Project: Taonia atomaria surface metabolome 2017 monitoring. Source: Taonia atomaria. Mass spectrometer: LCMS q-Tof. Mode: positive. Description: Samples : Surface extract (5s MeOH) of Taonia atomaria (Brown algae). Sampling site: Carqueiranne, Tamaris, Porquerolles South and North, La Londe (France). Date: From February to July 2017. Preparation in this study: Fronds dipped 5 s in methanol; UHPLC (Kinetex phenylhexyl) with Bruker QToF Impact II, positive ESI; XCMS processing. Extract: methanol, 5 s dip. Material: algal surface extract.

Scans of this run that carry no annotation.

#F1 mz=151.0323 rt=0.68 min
BEGIN PEAKS
1. 123.0137(100)
2. 114.9876(48)
3. 110.0083(41)
4. 86.9925(40)
5. 146.0298(36)
6. 105.0031(29)
7. 132.9977(28)
8. 128.0183(27)
9. 118.0348(16)
10. 124.0150(11)
END PEAKS

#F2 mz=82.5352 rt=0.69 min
BEGIN PEAKS
1. 80.0339(100)
2. 71.0285(44)
3. 77.0079(12)
4. 81.0329(12)
5. 78.0334(12)
6. 69.0255(10)
7. 72.0061(5)
8. 76.0350(5)
END PEAKS

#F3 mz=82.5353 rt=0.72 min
BEGIN PEAKS
1. 80.0344(100)
2. 71.0290(29)
3. 81.0333(17)
4. 58.9973(11)
5. 77.0081(9)
6. 78.0322(6)
7. 69.0268(4)
END PEAKS

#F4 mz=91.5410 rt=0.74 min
BEGIN PEAKS
1. 80.0345(100)
2. 71.0290(79)
3. 82.0139(10)
4. 62.0236(8)
5. 89.0404(6)
6. 81.0334(6)
7. 58.9976(5)
END PEAKS

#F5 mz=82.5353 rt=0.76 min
BEGIN PEAKS
1. 80.0344(100)
2. 71.0291(48)
3. 81.0336(16)
4. 58.9973(12)
5. 77.0081(11)
6. 69.0268(7)
7. 78.0319(4)
END PEAKS

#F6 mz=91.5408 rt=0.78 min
BEGIN PEAKS
1. 80.0344(100)
2. 71.0290(63)
3. 89.0404(9)
4. 82.0138(8)
5. 58.9973(6)
6. 62.0236(6)
7. 81.0336(5)
END PEAKS

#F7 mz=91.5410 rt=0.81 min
BEGIN PEAKS
1. 80.0343(100)
2. 71.0288(27)
3. 89.0394(15)
4. 83.0378(5)
END PEAKS

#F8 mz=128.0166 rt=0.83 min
BEGIN PEAKS
1. 123.0136(100)
2. 118.0348(50)
3. 128.0196(23)
4. 105.0028(20)
5. 124.0151(16)
6. 120.0320(12)
7. 82.0129(11)
8. 110.0081(10)
9. 125.0107(6)
10. 68.9814(6)
END PEAKS

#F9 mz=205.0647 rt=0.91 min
BEGIN PEAKS
1. 80.9478(100)
2. 205.0681(27)
3. 164.9205(18)
4. 82.9452(11)
5. 85.0278(7)
6. 124.0240(6)
7. 160.0455(5)
END PEAKS

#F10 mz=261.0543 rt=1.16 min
BEGIN PEAKS
1. 80.9478(100)
2. 82.9447(77)
3. 205.0678(26)
4. 164.9205(6)
5. 229.0328(5)
6. 241.0787(4)
END PEAKS

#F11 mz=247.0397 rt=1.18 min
BEGIN PEAKS
1. 205.0678(100)
2. 80.9477(71)
3. 247.0424(35)
4. 229.0316(15)
5. 245.1124(12)
6. 216.9376(9)
7. 186.1011(8)
8. 82.9437(7)
9. 82.0142(6)
10. 101.0088(6)
END PEAKS

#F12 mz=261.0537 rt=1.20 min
BEGIN PEAKS
1. 80.9474(100)
2. 82.9446(54)
3. 205.0667(29)
4. 261.0572(13)
5. 164.9202(11)
6. 229.0323(6)
7. 223.0653(4)
END PEAKS

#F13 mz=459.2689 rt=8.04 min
BEGIN PEAKS
1. 299.1498(100)
2. 171.0143(75)
3. 121.0133(53)
4. 137.0083(49)
5. 281.1391(34)
6. 153.0035(30)
7. 300.1524(25)
8. 459.2744(21)
9. 263.1281(21)
10. 297.1343(16)
END PEAKS

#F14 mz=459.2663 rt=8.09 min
BEGIN PEAKS
1. 299.1494(100)
2. 171.0141(61)
3. 121.0135(55)
4. 137.0083(43)
5. 281.1395(32)
6. 153.0033(24)
7. 300.1515(20)
8. 263.1286(17)
9. 155.0194(15)
10. 297.1345(14)
END PEAKS

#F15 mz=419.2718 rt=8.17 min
BEGIN PEAKS
1. 419.2767(100)
2. 417.2617(15)
3. 279.1569(12)
4. 251.1615(4)
5. 401.2662(2)
6. 280.1609(2)
7. 347.2220(1)
8. 359.2211(1)
9. 280.9915(1)
10. 402.2761(1)
END PEAKS

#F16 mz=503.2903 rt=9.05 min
BEGIN PEAKS
1. 443.2771(100)
2. 383.2559(75)
3. 444.2809(26)
4. 384.2585(18)
5. 445.2841(4)
END PEAKS

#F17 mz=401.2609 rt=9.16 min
BEGIN PEAKS
1. 401.2665(100)
2. 81.0692(2)
3. 69.0700(1)
4. 109.1011(1)
5. 107.0855(1)
6. 95.0857(1)
7. 311.2920(1)
8. 161.1333(1)
9. 159.1172(1)
10. 121.1002(1)
END PEAKS

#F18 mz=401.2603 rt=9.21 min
BEGIN PEAKS
1. 401.2661(100)
2. 81.0691(2)
3. 93.0699(1)
4. 55.0539(1)
5. 69.0696(1)
END PEAKS

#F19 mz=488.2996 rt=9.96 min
BEGIN PEAKS
1. 427.2818(100)
2. 488.3061(81)
3. 428.2858(26)
4. 81.0697(6)
5. 469.2913(6)
6. 109.1011(4)
7. 95.0855(4)
END PEAKS

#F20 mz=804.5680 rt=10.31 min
BEGIN PEAKS
1. 804.5789(100)
2. 184.0734(4)
3. 502.3532(2)
4. 520.3631(2)
5. 503.3573(1)
END PEAKS

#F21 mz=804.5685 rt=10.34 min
BEGIN PEAKS
1. 804.5794(100)
2. 184.0736(4)
3. 502.3532(3)
4. 520.3636(2)
5. 503.3572(1)
END PEAKS

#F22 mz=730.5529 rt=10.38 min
BEGIN PEAKS
1. 730.5626(100)
2. 446.3475(1)
3. 184.0729(1)
4. 428.3375(1)
5. 502.3524(1)
6. 520.3639(1)
7. 387.2867(1)
END PEAKS

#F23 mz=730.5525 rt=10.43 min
BEGIN PEAKS
1. 730.5628(100)
2. 446.3480(1)
3. 184.0734(1)
4. 428.3376(1)
5. 502.3534(1)
END PEAKS

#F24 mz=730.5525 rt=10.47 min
BEGIN PEAKS
1. 730.5623(100)
2. 184.0729(2)
3. 446.3472(1)
4. 428.3369(1)
5. 502.3528(1)
6. 625.4811(1)
7. 520.3638(1)
8. 413.1918(1)
END PEAKS

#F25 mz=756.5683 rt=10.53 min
BEGIN PEAKS
1. 756.5782(100)
2. 184.0734(2)
3. 428.3365(1)
4. 754.5607(1)
5. 446.3466(1)
6. 599.5015(1)
7. 528.3673(1)
8. 651.4969(1)
END PEAKS

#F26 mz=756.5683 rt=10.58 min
BEGIN PEAKS
1. 756.5787(100)
2. 184.0734(3)
3. 446.3471(1)
4. 428.3376(1)
5. 599.5043(1)
6. 651.4968(1)
7. 528.3718(1)
8. 429.2965(1)
9. 652.5004(1)
10. 337.2744(1)
END PEAKS

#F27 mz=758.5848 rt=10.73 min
BEGIN PEAKS
1. 758.5940(100)
2. 756.5795(13)
3. 184.0731(6)
4. 502.3529(1)
5. 144.1017(1)
6. 456.3665(1)
END PEAKS

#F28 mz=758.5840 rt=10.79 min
BEGIN PEAKS
1. 758.5939(100)
2. 756.5782(15)
3. 184.0734(11)
4. 502.3506(1)
5. 456.3677(1)
6. 474.3759(1)
END PEAKS

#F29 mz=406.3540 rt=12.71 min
BEGIN PEAKS
1. 363.3051(100)
2. 364.3085(32)
3. 406.3579(6)
4. 365.3121(5)
END PEAKS

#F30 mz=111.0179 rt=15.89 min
BEGIN PEAKS
1. 96.0095(100)
2. 87.0041(96)
3. 77.9979(17)
4. 68.9927(16)
5. 105.0145(12)
6. 98.0134(12)
7. 106.0148(9)
8. 97.0096(7)
9. 84.0022(6)
10. 111.0195(6)
END PEAKS

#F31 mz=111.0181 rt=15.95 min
BEGIN PEAKS
1. 96.0091(100)
2. 87.0037(70)
3. 77.9985(13)
4. 105.0145(12)
5. 72.9367(10)
6. 68.9928(9)
7. 99.0127(7)
8. 108.9574(6)
9. 95.0108(5)
10. 100.0115(5)
END PEAKS
